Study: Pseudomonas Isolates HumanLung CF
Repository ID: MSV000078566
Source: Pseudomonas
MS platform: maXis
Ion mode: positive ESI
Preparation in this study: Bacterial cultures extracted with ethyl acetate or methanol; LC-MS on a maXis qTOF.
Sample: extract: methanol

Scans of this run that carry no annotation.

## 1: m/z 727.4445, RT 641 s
strong (>30%): 121.106 135.003 143.026 151.150 184.071 288.914 310.359 362.925 375.193 441.300 589.517 660.817 724.137 725.145

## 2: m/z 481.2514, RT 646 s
strong (>30%): 441.297 442.298
medium (5-30%): 273.234 290.154 340.363 411.220 437.233 438.423 440.004 451.223 464.262 474.266 479.250 479.313

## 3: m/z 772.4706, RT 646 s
strong (>30%): 158.965 195.005 226.952 294.934 362.935 393.213 441.300 498.895 539.277 547.487 566.889 706.433 769.490 770.498

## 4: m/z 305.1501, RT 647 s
strong (>30%): 73.970 146.059 163.063 163.933 184.826 245.066 261.139 265.171 266.137 285.183 289.748 298.982 303.098 303.138

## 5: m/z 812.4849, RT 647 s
strong (>30%): 248.027 266.041
medium (5-30%): 168.063 226.950 229.010 265.960 267.045 406.850 442.307 470.008 522.489 547.467 605.891 809.573

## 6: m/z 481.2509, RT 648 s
strong (>30%): 441.297
medium (5-30%): 115.904 241.157 296.904 343.086 346.926 370.909 408.240 419.264 435.238 441.094 442.297 470.453 478.281

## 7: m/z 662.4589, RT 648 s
strong (>30%): 521.458
medium (5-30%): 155.145 209.075 254.248 285.245 312.263 406.180 491.305 521.539 522.461 523.462 658.431 659.472 660.372

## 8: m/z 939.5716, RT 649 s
strong (>30%): 158.965 226.952 252.884 333.204 415.176 441.304 446.082 505.434 707.445 713.428 762.507 764.492 768.282 783.507

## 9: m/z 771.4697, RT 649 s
strong (>30%): 226.952 432.909 495.867 565.872 566.900 634.876 663.785 706.442 767.551 769.490 769.638
medium (5-30%): 161.016 339.187 497.405

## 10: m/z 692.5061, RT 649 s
strong (>30%): 551.500
medium (5-30%): 270.980 271.079 280.264 419.836 438.287 509.891 525.277 545.367 549.485 550.494 552.507 557.055 690.514

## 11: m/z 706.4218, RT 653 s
strong (>30%): 167.976 226.952 563.499 564.507 565.518
medium (5-30%): 413.209 430.913 435.179 479.222 544.651 566.525 664.464 703.536 704.516

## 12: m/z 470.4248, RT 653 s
strong (>30%): 197.978 226.955 242.881 252.890 265.962 283.173 296.315 307.178 410.659 413.819 428.277 467.262 468.300 468.396

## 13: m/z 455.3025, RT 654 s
strong (>30%): 155.194 210.118 265.122 289.098 383.179 383.296 385.141 419.272 436.073 452.220 452.364 453.212 453.288 453.327

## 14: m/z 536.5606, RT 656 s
strong (>30%): 208.006 226.951 251.049 262.114 264.931 265.960 489.373 494.535 507.309 520.573 533.328 534.284 534.350 534.450

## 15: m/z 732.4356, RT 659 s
strong (>30%): 167.981 185.992 299.197 300.196 413.203 435.188 478.230 589.516 591.506 689.400 729.478
medium (5-30%): 167.861 414.203 479.234

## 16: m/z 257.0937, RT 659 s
strong (>30%): 113.104 146.057 147.064 160.181 162.060 175.063 195.098 196.105 199.090 215.055 229.256 235.096 239.146 240.163

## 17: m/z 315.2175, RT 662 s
strong (>30%): 106.085 146.058 160.988 162.058 181.111 222.768 238.240 245.181 255.253 261.847 303.152 306.170 313.210 313.328

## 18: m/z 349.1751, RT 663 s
strong (>30%): 160.132 214.921 250.151 307.258 347.174
medium (5-30%): 44.998 68.080 139.136 181.921 204.161 218.177 261.100 262.224 311.117

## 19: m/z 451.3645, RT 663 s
strong (>30%): 120.077 232.082 241.943 242.277 276.120 293.168 307.868 319.146 329.184 343.218 407.271 448.328 448.453 449.125

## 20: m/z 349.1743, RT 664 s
strong (>30%): 160.132 300.994 347.126 347.165
medium (5-30%): 98.095 123.127 145.106 181.050 212.083 287.138 308.179 317.668 321.985 346.718

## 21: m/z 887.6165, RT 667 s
strong (>30%): 455.315
medium (5-30%): 165.020 214.992 226.948 231.102 253.061 413.204 447.899 456.318 470.294 749.410 884.725 885.333 885.577

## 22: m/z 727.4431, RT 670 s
strong (>30%): 120.968 164.007 191.028 244.176 563.518 564.501 585.489 589.478 589.510 657.375 685.427 686.437 706.473 724.445

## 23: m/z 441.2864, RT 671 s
strong (>30%): 129.988 268.085 438.235 438.498 439.247 439.312
medium (5-30%): 129.091 134.089 226.958 237.181 297.240 305.172 399.269 407.435

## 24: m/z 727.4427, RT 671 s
strong (>30%): 589.522 685.434 686.426 723.515
medium (5-30%): 149.132 239.088 384.399 448.796 467.289 479.254 503.118 612.390 650.836 725.627

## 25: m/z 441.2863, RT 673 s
strong (>30%): 84.020 167.117 187.061 193.055 199.061 226.951 429.256 438.230 438.294 438.948 439.190 439.247 439.300 439.336

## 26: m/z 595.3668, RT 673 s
strong (>30%): 135.003 166.090 177.146 362.939 383.154 396.937 463.234 509.263 525.291 527.312 547.333 551.336 576.294 593.360

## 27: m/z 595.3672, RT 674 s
strong (>30%): 108.078 169.049 228.080 294.938 333.954 383.133 439.203 525.286 531.459 577.358 592.500 592.880 593.345 593.382

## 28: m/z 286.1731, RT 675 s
strong (>30%): 175.064 186.056 188.070
medium (5-30%): 93.055 147.070 158.113 171.104 176.067 187.056 189.075 214.265 215.081 239.151 284.232

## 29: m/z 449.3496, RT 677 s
strong (>30%): 149.025 176.035 178.994 185.042 226.951 261.110 314.999 359.136 381.300 383.191 446.251 447.187 447.261 447.288

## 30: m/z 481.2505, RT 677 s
strong (>30%): 441.299
medium (5-30%): 107.967 127.149 144.080 156.103 221.159 240.830 260.121 269.994 309.036 442.297 446.287 478.325 479.257

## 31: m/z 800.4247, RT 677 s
strong (>30%): 227.200 413.208 732.458 733.456
medium (5-30%): 167.978 214.131 215.146 225.949 226.948 597.294 627.411 689.408 797.618 798.835

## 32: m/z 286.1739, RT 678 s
strong (>30%): 146.062 151.094 175.063 186.052 188.073 239.149
medium (5-30%): 49.947 82.933 129.070 159.068 176.065 200.071 252.204 284.298

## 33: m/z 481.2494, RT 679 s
strong (>30%): 142.059 158.964 172.035 173.072 287.020 294.314 393.218 411.215 420.878 424.322 441.295 478.286 479.250 479.323

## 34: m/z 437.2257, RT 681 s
strong (>30%): 120.991 165.015 198.767 201.037 215.105 270.839 320.861 322.153 337.101 367.216 434.189 435.218 435.270 435.381

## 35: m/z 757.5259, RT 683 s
strong (>30%): 143.033 185.996 199.171 226.935 298.098 362.927 459.357 470.331 491.250 503.101 568.358 673.342 700.475 755.458

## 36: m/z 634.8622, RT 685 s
strong (>30%): 158.964 171.081 226.950 362.924 406.193 430.915 442.185 569.313 570.308 617.418
medium (5-30%): 391.182 467.298 631.109 632.477

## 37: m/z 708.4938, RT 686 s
strong (>30%): 164.006 439.205 495.265 496.275 547.472 551.330 607.386 608.391 663.454 664.451 706.155
medium (5-30%): 120.966 440.219 706.472

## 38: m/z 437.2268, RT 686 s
strong (>30%): 167.037 216.273 227.797 233.013 243.942 249.182 250.963 275.161 393.210 394.395 407.254 434.262 434.291 435.219

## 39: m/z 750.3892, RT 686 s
strong (>30%): 709.380 710.382 711.380
medium (5-30%): 230.977 391.937 420.295 575.500 600.248 631.458 692.115 694.363 697.367 712.387 746.443

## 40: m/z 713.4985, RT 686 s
strong (>30%): 149.129 158.962 164.008 440.204 496.265 547.467 570.459 575.508 577.519 664.460 710.477 711.470
medium (5-30%): 549.479 711.584

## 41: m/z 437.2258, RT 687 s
strong (>30%): 129.985 135.003 165.011 167.145 173.088 197.981 225.272 232.891 239.164 255.770 291.218 339.159 346.076 435.353

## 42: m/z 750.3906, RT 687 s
strong (>30%): 709.379 710.380 711.384
medium (5-30%): 120.964 685.434 695.331 706.149 712.384 713.393 746.565 746.856 748.472
weak (<5%): 226.950 254.198

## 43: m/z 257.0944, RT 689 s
strong (>30%): 90.978 94.938 108.080 112.122 175.063 187.061 212.121 226.984 239.145 240.761 255.112 255.150 255.182

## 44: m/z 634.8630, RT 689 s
strong (>30%): 158.963 226.952 362.925 430.912
medium (5-30%): 195.082 241.116 294.938 306.671 337.140 439.198 497.207 501.454 617.446 632.924

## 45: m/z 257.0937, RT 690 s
strong (>30%): 66.012 104.049 139.932 146.109 147.068 159.067 175.065 176.066 185.052 186.058 197.109 220.064 239.115 243.172

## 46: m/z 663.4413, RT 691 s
strong (>30%): 439.201 495.265 661.507
medium (5-30%): 383.137 440.205 441.205 496.270 521.445 551.333 552.332 607.390 608.387 609.396 661.368

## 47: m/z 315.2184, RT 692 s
strong (>30%): 118.850 134.065 146.092 175.060 176.005 178.990 186.054 188.075 188.104 202.090 205.923 215.095 273.058 313.210

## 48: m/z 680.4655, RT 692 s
strong (>30%): 439.202 495.264 551.327 663.453 664.455
medium (5-30%): 383.139 440.204 496.267 497.273 552.328 607.385 608.395 665.457 678.472

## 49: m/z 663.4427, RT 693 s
strong (>30%): 439.203 495.265 496.266 607.392 661.509
medium (5-30%): 327.084 341.316 383.140 440.207 497.278 551.328 552.338 608.396
weak (<5%): 363.166

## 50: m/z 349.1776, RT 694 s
strong (>30%): 160.134 347.170 347.217
medium (5-30%): 142.122 218.172 253.977 272.180 305.980 311.757 346.282 346.348 347.121

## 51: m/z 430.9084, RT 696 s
strong (>30%): 226.951 429.319
medium (5-30%): 133.042 135.000 158.964 209.185 221.163 227.958 228.960 265.961 297.289 362.924 415.260 429.121

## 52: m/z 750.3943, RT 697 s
strong (>30%): 709.381 710.384 711.381
medium (5-30%): 663.451 685.437 712.382
weak (<5%): 713.386

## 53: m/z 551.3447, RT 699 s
strong (>30%): 213.197 284.305 319.279 331.163 389.706 409.412 434.419 474.486 481.264 481.385 495.253 548.514 549.367 549.610

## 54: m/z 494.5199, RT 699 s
strong (>30%): 134.988 151.035 158.966 205.122 221.149 226.953 242.239 256.264 297.246 356.860 430.934 455.312 490.834 492.293

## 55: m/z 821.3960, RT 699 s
strong (>30%): 685.434 686.439
medium (5-30%): 85.970 158.099 160.110 163.122 163.141 197.085 255.153 575.771 577.513 687.442 817.519 819.463

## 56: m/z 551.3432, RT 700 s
strong (>30%): 77.078 127.032 144.074 251.170 287.147 419.943 422.679 479.200 481.258 513.010 513.141 548.842 549.311 549.349

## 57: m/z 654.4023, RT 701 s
strong (>30%): 210.104 231.091 240.112 241.127 413.298 652.399
medium (5-30%): 152.071 221.134 223.084 226.960 315.077 337.125 609.492 651.551

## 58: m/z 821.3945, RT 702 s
strong (>30%): 685.436
medium (5-30%): 70.028 121.097 158.967 160.111 162.131 163.125 226.948 588.441 686.444 687.445 688.456 818.635 819.657

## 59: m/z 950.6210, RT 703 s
strong (>30%): 286.180 287.182 288.195
medium (5-30%): 209.192 284.258 285.100 285.160 287.071 287.109 288.291 289.197 685.431 947.588 948.618

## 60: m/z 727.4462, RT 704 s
strong (>30%): 685.436 686.439
medium (5-30%): 687.442

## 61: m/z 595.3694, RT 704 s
strong (>30%): 95.915 132.987 215.118 265.218 271.155 295.197 311.737 337.292 362.918 419.918 509.263 525.286 592.883 593.483

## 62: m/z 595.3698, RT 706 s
strong (>30%): 120.992 208.171 212.201 226.953 307.263 310.838 313.281 323.932 327.106 414.274 432.111 525.289 527.410 593.487

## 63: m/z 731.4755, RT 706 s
strong (>30%): 686.439 687.442
medium (5-30%): 495.267 663.451 688.444 728.462
weak (<5%): 439.195 551.329 664.459 685.436 727.461

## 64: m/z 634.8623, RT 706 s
strong (>30%): 195.091 226.955 231.089 240.112 241.119 294.950 362.931 430.905 512.672 519.316 569.318 587.551
medium (5-30%): 265.166 518.328

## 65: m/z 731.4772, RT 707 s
strong (>30%): 686.439 687.441
medium (5-30%): 495.263 663.451 685.432 688.446
weak (<5%): 496.270 551.327 664.456 689.454 727.458

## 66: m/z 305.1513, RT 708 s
strong (>30%): 259.023 303.108 303.137
medium (5-30%): 63.956 91.029 97.901 98.053 122.096 129.991 191.834 253.057 256.267 277.754 287.127

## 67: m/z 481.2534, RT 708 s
strong (>30%): 174.144 175.992 211.162 257.102 282.289 298.159 317.082 330.186 359.153 391.204 428.702 441.292 450.254 450.423

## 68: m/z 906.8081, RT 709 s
strong (>30%): 245.101
medium (5-30%): 146.865 190.126 193.995 226.951 227.188 243.087 243.944 244.168 247.112 294.939 429.081 903.561 904.566

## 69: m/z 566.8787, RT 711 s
strong (>30%): 158.965 226.950 362.927 430.914
medium (5-30%): 292.963 362.123 365.836 425.803 431.913 547.331 551.501 561.858 564.364 565.364

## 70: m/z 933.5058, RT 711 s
strong (>30%): 271.080 273.092
medium (5-30%): 269.138 269.167 269.199 270.184 271.112 271.187 272.162 272.199 273.165 274.172 685.419 732.465

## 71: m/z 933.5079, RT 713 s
strong (>30%): 271.078
medium (5-30%): 170.103 175.062 202.996 268.188 269.212 270.184 272.198 273.090 273.166 275.101 381.929 685.437 903.125

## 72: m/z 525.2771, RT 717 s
strong (>30%): 166.087 220.006 248.128 271.080 283.170 361.030 454.211 522.591 523.607
medium (5-30%): 124.100 130.089 270.317 311.706 456.342

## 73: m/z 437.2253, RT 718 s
strong (>30%): 58.907 130.019 198.957 241.101 257.888 301.153 327.186 367.292 412.435 421.973 433.342 434.208 435.163 435.228

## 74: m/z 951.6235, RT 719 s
strong (>30%): 286.180 287.184 288.195
medium (5-30%): 151.004 217.108 217.205 287.075 287.111 289.200 290.167 294.936 685.430 947.583 948.594

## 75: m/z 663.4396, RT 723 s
strong (>30%): 439.202 495.267 496.267 607.392
medium (5-30%): 327.078 383.136 384.145 440.208 441.212 497.270 551.327 552.332 608.392 661.507

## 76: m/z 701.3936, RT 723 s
strong (>30%): 69.059 226.953 241.129 294.935 430.916 498.899 685.424 698.417 698.960 699.414
medium (5-30%): 402.973 496.814 670.469 691.712

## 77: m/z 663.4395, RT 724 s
strong (>30%): 439.203 495.264 496.269 607.391
medium (5-30%): 363.170 383.143 384.145 440.206 441.203 551.328 552.330 608.394 609.394 661.509

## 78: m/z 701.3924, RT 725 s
strong (>30%): 158.964 226.950 305.884 362.922 430.914 563.494 686.433
medium (5-30%): 135.003 170.096 267.856 396.885 438.281 498.904 561.484

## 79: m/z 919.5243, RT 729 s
strong (>30%): 257.099
medium (5-30%): 259.081 259.109 260.164 261.129
weak (<5%): 226.948 255.116 258.103 258.145 259.151 261.160 270.981

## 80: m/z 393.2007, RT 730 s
strong (>30%): 132.083 135.005 226.948 263.765 276.949 349.174 349.271 369.219 385.659 391.291

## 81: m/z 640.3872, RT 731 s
strong (>30%): 240.114 241.121 638.385
medium (5-30%): 195.082 208.081 210.103 211.102 223.086 231.091 242.128 380.168 391.189 399.282 547.346

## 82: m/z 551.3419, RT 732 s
strong (>30%): 127.053 168.922 172.066 202.082 227.950 258.710 259.120 326.312 389.844 466.242 481.259 534.068 548.445 549.294

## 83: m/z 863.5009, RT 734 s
strong (>30%): 201.074
medium (5-30%): 199.125 200.088 200.133 201.111 203.086 203.149 685.438 686.438 687.439 859.542 860.536 861.543 861.600

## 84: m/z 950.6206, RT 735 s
strong (>30%): 286.180 288.196 289.199
medium (5-30%): 284.166 286.131 287.040 287.073 287.107 287.184 288.292 289.132 685.442 686.434 948.588

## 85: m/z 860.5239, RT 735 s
strong (>30%): 201.073
medium (5-30%): 133.084 190.157 198.060 199.129 201.111 202.134 260.175 270.012 413.952 685.429 686.438 857.624 858.510

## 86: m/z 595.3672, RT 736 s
strong (>30%): 309.301 525.285 555.451 577.363 592.585
medium (5-30%): 256.972 458.952 459.886 476.951 511.246 529.317 573.054 592.294 593.330

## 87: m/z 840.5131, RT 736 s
strong (>30%): 173.079 226.953 266.038
medium (5-30%): 135.090 135.107 174.084 175.078 176.139 178.160 248.028 270.003 685.432 686.433 837.500

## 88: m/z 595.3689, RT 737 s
strong (>30%): 172.792 217.104 285.058 357.075 420.111 458.926 525.281 526.281 577.420 589.735 592.905 593.292 593.359 593.541

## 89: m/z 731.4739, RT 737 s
strong (>30%): 686.439 687.441
medium (5-30%): 495.267 663.449 685.430 688.444 727.458
weak (<5%): 689.446 728.462

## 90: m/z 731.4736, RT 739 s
strong (>30%): 686.439 687.443
medium (5-30%): 495.269 664.452 685.433 688.446 727.464
weak (<5%): 551.334 607.403 663.452 728.471

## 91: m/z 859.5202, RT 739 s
strong (>30%): 169.026 193.169 199.095 199.123 201.074 201.106 226.951 240.129 288.021 414.198 685.432 686.443 727.466 857.539
